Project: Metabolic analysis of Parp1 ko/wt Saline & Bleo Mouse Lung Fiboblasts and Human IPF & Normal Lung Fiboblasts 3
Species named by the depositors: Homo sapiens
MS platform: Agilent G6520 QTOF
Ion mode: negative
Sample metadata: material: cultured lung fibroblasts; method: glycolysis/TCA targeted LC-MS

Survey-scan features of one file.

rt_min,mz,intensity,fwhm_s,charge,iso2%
0.20,151.052,1.5e3,8,-,-
0.28,805.985,1.5e5,9,-,-
0.28,151.054,6.1e3,6,-,-
0.28,262.062,2.0e3,5,-,-
0.28,593.978,1.8e3,5,-,-
0.28,1176.231,1.5e3,10,-,-
0.28,1072.057,1.5e3,6,-,-
0.28,305.017,1.2e3,16,-,-
0.30,1040.038,1.0e5,6,1,5
0.30,897.017,1.9e3,10,-,-
0.30,785.976,1.7e3,5,-,-
0.30,935.967,1.5e3,5,-,-
0.30,840.005,1.2e3,14,-,-
0.40,1040.038,1.4e5,4,1,5
0.40,261.059,1.5e4,5,1,-
0.40,896.015,1.3e4,4,-,-
0.40,151.054,8.1e3,3,-,-
0.40,1176.240,2.4e3,5,1,-
0.40,305.243,2.1e3,7,-,-
0.40,867.000,1.2e3,4,-,-
0.51,249.033,3.6e3,39,-,-
0.56,248.041,1.2e3,29,-,-
0.59,253.216,1.2e3,25,-,-
0.61,176.045,1.2e3,13,-,-
0.61,227.203,1.2e3,16,-,-
0.74,305.020,1.2e3,16,-,-
0.76,284.265,1.2e3,14,-,-
0.76,235.180,1.2e3,48,-,-
0.79,305.015,1.4e3,34,-,-
0.81,151.054,2.0e3,7,-,-
0.81,693.968,1.3e3,38,-,-
0.86,248.041,1.4e3,21,-,-
0.93,121.033,1.2e3,61,-,-
1.01,435.082,1.3e3,53,-,-
1.19,249.034,3.9e3,35,-,-
1.19,258.922,1.6e3,8,-,-
1.24,481.963,1.3e3,13,-,-
1.24,347.012,1.1e3,10,-,-
1.27,258.920,1.8e3,23,-,-
1.29,805.984,1.6e5,10,1,3
